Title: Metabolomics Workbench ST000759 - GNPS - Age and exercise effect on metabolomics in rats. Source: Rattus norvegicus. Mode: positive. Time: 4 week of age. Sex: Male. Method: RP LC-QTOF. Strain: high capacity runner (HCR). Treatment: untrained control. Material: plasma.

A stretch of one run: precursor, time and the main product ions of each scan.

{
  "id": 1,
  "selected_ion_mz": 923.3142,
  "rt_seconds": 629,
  "Mz": [923.3014, 634.8541, 577.5020, 623.5126, 613.8821, 601.5137, 88.1128],
  "abundance": [100, 2, 1, 1, 1, 1, 1]
}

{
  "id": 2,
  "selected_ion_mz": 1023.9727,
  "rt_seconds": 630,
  "Mz": [1023.9729, 632.6334, 88.1128, 936.8659, 264.2675, 614.6160],
  "abundance": [100, 12, 8, 2, 1, 1]
}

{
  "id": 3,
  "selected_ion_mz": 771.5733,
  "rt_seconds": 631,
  "Mz": [343.1948, 369.3530, 769.0979, 175.1463, 403.2116, 135.1205],
  "abundance": [100, 27, 3, 2, 2, 2]
}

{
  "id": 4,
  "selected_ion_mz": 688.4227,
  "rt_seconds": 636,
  "Mz": [369.3510, 503.3049, 133.0855, 653.4485, 177.1107, 483.3655, 671.4954, 415.2511, 203.1833, 397.2192, 243.2059, 367.3260, 688.4227, 459.2752, 313.2907],
  "abundance": [100, 60, 14, 11, 9, 7, 6, 6, 5, 5, 4, 3, 3, 2, 2]
}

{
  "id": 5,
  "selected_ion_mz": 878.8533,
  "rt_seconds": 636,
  "Mz": [579.5245, 605.5400, 578.5206, 604.5372, 577.5131, 576.5062, 581.5401, 580.5370, 603.5342, 575.5023, 861.7805, 875.9995, 607.5576, 265.2514],
  "abundance": [100, 94, 92, 81, 67, 39, 36, 35, 25, 12, 10, 3, 2, 2]
}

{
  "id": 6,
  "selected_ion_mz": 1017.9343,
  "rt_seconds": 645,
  "Mz": [1017.9326, 369.3512, 935.7959, 959.8021, 883.7720, 737.6934, 649.5872, 102.1261, 667.5244, 161.1286, 1000.8598, 135.1129],
  "abundance": [100, 37, 9, 9, 3, 2, 2, 1, 1, 1, 1, 1]
}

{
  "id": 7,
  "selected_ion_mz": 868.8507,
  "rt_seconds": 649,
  "Mz": [581.5410, 580.5386, 579.5358],
  "abundance": [100, 94, 34]
}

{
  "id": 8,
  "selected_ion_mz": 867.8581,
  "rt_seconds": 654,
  "Mz": [580.5380, 579.5344],
  "abundance": [100, 71]
}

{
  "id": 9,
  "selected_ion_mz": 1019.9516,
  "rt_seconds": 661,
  "Mz": [1019.9485, 937.8204, 369.3507, 961.8286, 737.6905, 1016.5597, 649.5892, 102.1272, 959.7802, 161.1362, 1002.8455, 674.6163, 710.5846],
  "abundance": [100, 38, 27, 4, 4, 2, 1, 1, 1, 1, 1, 1, 1]
}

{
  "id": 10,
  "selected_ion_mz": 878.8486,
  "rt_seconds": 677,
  "Mz": [878.8398, 579.5717, 605.5828, 619.6033, 577.5536, 591.5712, 861.8303, 563.5073, 593.5853, 551.5430, 607.6008, 578.5254, 565.5576, 549.5169, 604.5364, 633.6305, 621.6290],
  "abundance": [100, 56, 31, 29, 23, 15, 15, 8, 6, 4, 4, 2, 2, 2, 2, 1, 1]
}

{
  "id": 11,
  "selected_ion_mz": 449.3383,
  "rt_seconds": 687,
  "Mz": [449.3395, 59.0625, 102.1283, 88.1148, 350.3404, 366.2019, 389.0496, 387.0917, 267.1367, 389.3253, 89.1141, 431.3385],
  "abundance": [100, 40, 5, 3, 2, 2, 2, 2, 1, 1, 1, 1]
}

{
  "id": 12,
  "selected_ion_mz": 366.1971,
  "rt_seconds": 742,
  "Mz": [279.0933, 88.1127, 366.1994, 201.0454, 204.0551, 223.1067],
  "abundance": [100, 61, 33, 11, 3, 2]
}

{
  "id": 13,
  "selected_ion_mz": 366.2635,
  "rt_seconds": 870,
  "Mz": [279.0935, 88.1127, 366.2669, 201.0463, 203.0517, 204.0558, 349.2890],
  "abundance": [100, 66, 13, 10, 3, 3, 2]
}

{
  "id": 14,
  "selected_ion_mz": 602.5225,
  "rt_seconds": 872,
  "Mz": [88.1125, 417.2620, 212.1170, 416.2538, 585.4326, 525.2137, 133.0837, 567.4512, 384.3281, 537.2582, 480.7997, 415.2596, 555.2943, 385.3247, 537.2450, 89.0592, 327.1872, 383.3127, 498.8440, 355.2891, 567.5216, 414.2627, 542.2500, 102.1252, 517.2524, 567.3770, 134.0871, 441.3849, 564.2932, 373.2302, 520.2724, 517.1864, 177.1115, 540.8792],
  "abundance": [100, 17, 15, 14, 14, 9, 6, 6, 4, 4, 4, 4, 4, 4, 3, 3, 3, 3, 3, 3, 3, 3, 3, 3, 3, 3, 3, 2, 2, 2, 2, 2, 2, 2]
}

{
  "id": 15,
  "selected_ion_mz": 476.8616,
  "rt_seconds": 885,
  "Mz": [356.9478, 416.9666, 269.0319, 416.9862, 391.9156, 263.0214, 345.0966, 254.9004, 417.0415, 416.9262, 356.9302, 88.1117, 128.9532, 80.9507, 458.8846, 86.0943],
  "abundance": [100, 69, 51, 49, 48, 47, 36, 31, 29, 29, 27, 27, 25, 13, 10, 4]
}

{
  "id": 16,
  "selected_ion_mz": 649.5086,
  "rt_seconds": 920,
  "Mz": [562.4017, 88.1124],
  "abundance": [100, 15]
}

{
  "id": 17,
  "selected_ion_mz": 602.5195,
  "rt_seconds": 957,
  "Mz": [88.1128, 417.2586, 212.1174, 416.2514, 133.0820, 385.3196, 585.4233, 415.2567, 525.2252, 89.0601],
  "abundance": [100, 19, 16, 8, 5, 5, 5, 5, 4, 2]
}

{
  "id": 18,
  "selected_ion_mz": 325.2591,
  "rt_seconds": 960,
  "Mz": [88.1125, 238.1544, 242.1860, 264.9903, 223.1066, 208.1698, 308.2515, 84.0832, 196.1439, 224.1077, 127.0855, 224.1376, 265.0352, 204.9312, 265.1249, 102.1286, 224.1760, 264.9629, 139.0119, 283.1776, 220.9785, 181.0620, 180.1725],
  "abundance": [100, 15, 11, 9, 9, 6, 6, 4, 3, 3, 3, 3, 3, 3, 3, 3, 3, 2, 2, 2, 2, 2, 2]
}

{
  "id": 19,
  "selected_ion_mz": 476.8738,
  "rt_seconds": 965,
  "Mz": [398.9520, 416.9270, 416.9818, 269.0309, 263.0212, 356.9573, 345.0946, 459.2921, 416.8974, 398.8689, 356.9034, 347.9924, 296.9118, 432.9821, 417.0401, 398.8984, 356.9901, 88.1134, 312.9667, 128.9520, 398.8482, 356.9295, 416.8657, 416.9651, 313.0254, 296.9385, 128.9586, 86.0971],
  "abundance": [100, 99, 47, 41, 35, 27, 27, 23, 22, 21, 20, 20, 18, 15, 15, 14, 14, 13, 13, 12, 11, 10, 7, 7, 6, 6, 4, 3]
}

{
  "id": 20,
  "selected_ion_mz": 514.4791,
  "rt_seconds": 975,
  "Mz": [514.4822, 88.1125, 413.2634, 329.2070, 328.2060, 497.3934, 497.4536, 497.3633, 327.2002, 429.2369, 454.1833, 133.0848, 102.1285, 496.4130, 89.0610, 116.1430],
  "abundance": [100, 83, 68, 17, 11, 5, 5, 5, 5, 5, 4, 3, 3, 2, 2, 2]
}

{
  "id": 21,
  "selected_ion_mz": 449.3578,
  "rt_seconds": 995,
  "Mz": [59.0625, 102.1284],
  "abundance": [100, 3]
}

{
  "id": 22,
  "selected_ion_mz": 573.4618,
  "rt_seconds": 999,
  "Mz": [573.4650, 59.0627, 453.1819, 415.2695, 413.2675, 356.2888, 88.1127, 513.2498, 538.4883, 513.2216, 538.3297, 455.2198, 513.1804, 412.3363, 102.1293],
  "abundance": [100, 16, 4, 3, 2, 2, 2, 2, 1, 1, 1, 1, 1, 1, 1]
}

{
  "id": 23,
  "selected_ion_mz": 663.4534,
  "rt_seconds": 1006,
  "Mz": [663.4556, 607.3934, 495.2650, 576.4147, 551.3300, 562.4002, 439.2029, 102.1274, 383.1395, 88.1134, 603.2487, 576.3780, 602.9725, 413.2663, 619.4426, 559.3683, 547.3320, 319.1673, 327.0777, 520.2714, 601.2823, 586.3168],
  "abundance": [100, 28, 24, 23, 22, 15, 6, 5, 2, 2, 2, 2, 1, 1, 1, 1, 1, 1, 1, 1, 1, 1]
}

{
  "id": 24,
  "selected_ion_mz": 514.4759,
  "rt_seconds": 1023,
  "Mz": [514.4828, 88.1125, 413.2668, 329.2035, 328.2051, 454.1832, 497.3921, 327.2032, 89.0605, 102.1274, 133.0838, 479.4475, 497.3491, 116.1414, 454.2421, 497.3727, 301.1414, 177.1102, 427.2331, 100.1105],
  "abundance": [100, 99, 72, 20, 10, 7, 6, 6, 4, 4, 4, 3, 3, 3, 3, 3, 2, 2, 2, 2]
}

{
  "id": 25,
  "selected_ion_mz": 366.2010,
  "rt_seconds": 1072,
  "Mz": [279.0935, 88.1117, 366.2021, 201.0427, 331.9567, 283.1353, 324.1870, 296.9142, 305.9408, 324.1568, 279.1850, 223.1133],
  "abundance": [100, 33, 32, 9, 4, 3, 3, 2, 2, 2, 2, 2]
}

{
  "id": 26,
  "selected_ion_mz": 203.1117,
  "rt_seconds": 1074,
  "Mz": [143.0543, 82.9986, 101.0086, 203.1116, 143.0199, 102.0916, 161.0966, 102.1302, 111.0004, 161.0658, 101.9512, 119.0220, 142.9379],
  "abundance": [100, 80, 59, 29, 15, 6, 4, 4, 4, 3, 3, 2, 2]
}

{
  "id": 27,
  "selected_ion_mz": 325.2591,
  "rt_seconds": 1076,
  "Mz": [88.1130, 238.1560, 242.1890, 223.1058, 202.9855, 308.1852, 127.0865, 181.0603, 204.9744, 84.0834, 199.1182, 283.1711, 160.9458, 220.9722, 265.0627, 208.1719, 192.0475, 242.1374, 204.9629, 283.1854, 280.0912, 265.0440, 196.1520, 177.0110, 264.8693, 220.9995, 116.9510, 266.1859, 154.0936, 265.0937, 224.1085, 99.0169, 265.0306, 283.1386, 142.9264, 242.1106],
  "abundance": [100, 21, 21, 14, 9, 9, 8, 8, 7, 7, 7, 6, 6, 6, 5, 5, 5, 5, 5, 5, 5, 5, 5, 5, 4, 4, 4, 4, 4, 4, 4, 4, 4, 4, 4, 3]
}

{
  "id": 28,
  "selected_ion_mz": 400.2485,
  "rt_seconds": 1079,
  "Mz": [88.1126, 400.2489, 339.9711, 338.9676, 257.9689, 256.9639, 355.1951],
  "abundance": [100, 46, 18, 5, 5, 4, 2]
}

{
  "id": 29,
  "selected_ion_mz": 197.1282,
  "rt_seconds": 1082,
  "Mz": [197.1266, 113.0336, 155.0835, 113.0417, 155.1214, 136.9232, 155.0973, 155.0665, 138.0860, 141.1001, 137.0951, 74.0349, 114.0346, 155.9689, 152.9388, 115.0906, 58.0663],
  "abundance": [100, 54, 35, 21, 19, 19, 18, 13, 13, 10, 9, 9, 9, 7, 3, 3, 2]
}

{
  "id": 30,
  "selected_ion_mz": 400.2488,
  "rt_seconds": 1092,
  "Mz": [88.1128, 400.2484, 339.9713, 338.9680, 256.9644, 257.9664, 382.3174, 219.9237, 74.0963],
  "abundance": [100, 61, 36, 13, 11, 10, 3, 3, 2]
}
